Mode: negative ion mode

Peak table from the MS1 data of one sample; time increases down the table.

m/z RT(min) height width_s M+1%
449.410 4.55 3.4e1 5 -
492.110 4.55 2.5e1 9 -
504.004 4.55 1.9e1 4 -
493.114 4.56 1.6e1 5 -
740.208 4.56 1.3e1 4 -
530.114 4.57 9.0e1 3 -
512.055 4.57 1.5e1 3 -
530.104 4.57 7.4e1 4 35
492.100 4.59 4.1e1 4 -
387.205 4.59 9.1e0 5 -
753.226 4.60 7.0e1 6 -
414.090 4.60 4.2e1 4 -
162.987 4.60 1.2e1 5 -
1155.328 4.61 6.0e1 3 64
666.042 4.61 2.5e1 3 -
591.181 4.61 1.4e1 5 -
100.936 4.61 9.1e0 7 -
640.156 4.62 4.4e1 3 35
693.122 4.62 2.5e1 5 -
680.079 4.62 2.1e1 4 -
681.080 4.62 1.7e1 3 -
183.013 4.62 1.6e1 8 -
862.307 4.63 2.1e1 4 -
959.386 4.64 7.0e1 3 -
975.373 4.64 6.5e1 4 -
977.320 4.64 3.0e1 3 -
992.374 4.64 2.2e1 3 -
868.295 4.64 1.0e1 5 -
963.271 4.64 9.7e0 5 -
385.119 4.65 8.9e1 2 -
781.284 4.65 1.5e1 4 -
146.944 4.65 1.4e1 4 -
973.311 4.65 9.7e0 7 -
729.242 4.66 1.4e1 3 -
173.875 4.66 1.3e1 3 -
206.979 4.67 1.3e1 5 -
618.115 4.68 6.6e1 3 -
307.180 4.68 1.5e1 4 -
943.338 4.68 1.8e1 5 -
103.921 4.68 1.2e1 14 -
359.152 4.69 8.9e1 4 -
620.124 4.69 8.1e1 4 39
718.277 4.69 3.4e1 7 -
907.330 4.69 9.9e0 5 -
607.181 4.70 3.7e1 4 -
621.139 4.70 3.2e1 5 -
115.923 4.70 1.5e1 20 -
146.940 4.70 1.4e1 11 -
419.136 4.71 3.1e1 3 -
206.974 4.71 1.5e1 3 -
162.989 4.71 1.5e1 4 -
345.109 4.71 1.4e1 3 -
352.080 4.71 9.1e0 6 -
717.288 4.72 5.5e1 5 -
372.039 4.72 1.7e1 5 -
753.267 4.73 1.5e1 5 -
815.277 4.73 1.3e1 4 -
877.300 4.73 1.0e1 5 -
578.110 4.74 6.2e1 2 -
101.028 4.74 1.1e1 4 -
454.023 4.75 7.1e1 3 -
717.278 4.77 6.7e1 4 -
478.076 4.77 1.0e1 6 -
218.873 4.77 8.1e0 3 -
977.300 4.78 4.7e1 6 -
632.083 4.79 4.7e1 4 -
372.049 4.79 2.0e1 6 -
134.995 4.79 1.6e1 4 -
487.048 4.79 1.3e1 4 -
753.232 4.81 9.1e1 4 43
594.091 4.81 4.7e1 4 -
585.202 4.81 2.5e1 8 -
605.070 4.81 1.8e1 4 -
195.070 4.81 1.2e1 3 -
387.168 4.82 6.1e1 4 -
225.116 4.82 4.6e1 4 -
179.064 4.82 1.3e1 5 -
703.096 4.83 1.6e1 4 -
345.115 4.84 3.4e1 3 -
206.979 4.84 1.8e1 5 -
807.276 4.84 1.6e1 8 -
415.207 4.85 2.7e1 4 -
173.874 4.85 9.5e0 7 -
965.341 4.86 7.1e1 5 70
981.325 4.86 4.2e1 4 -
565.199 4.87 5.1e1 4 -
510.194 4.88 6.7e1 4 -
482.003 4.88 3.6e1 3 -
768.052 4.89 5.0e1 2 -
193.055 4.89 4.1e1 8 -
831.997 4.89 3.5e1 2 -
749.063 4.90 5.5e1 4 -
1094.133 4.90 4.9e1 4 -
505.145 4.90 4.1e1 6 -
437.192 4.90 3.4e1 3 -
147.048 4.90 9.1e1 5 -
163.043 4.90 8.1e1 4 -
309.106 4.90 6.8e1 3 -
371.072 4.90 5.0e1 4 -
1042.211 4.90 4.6e1 5 -
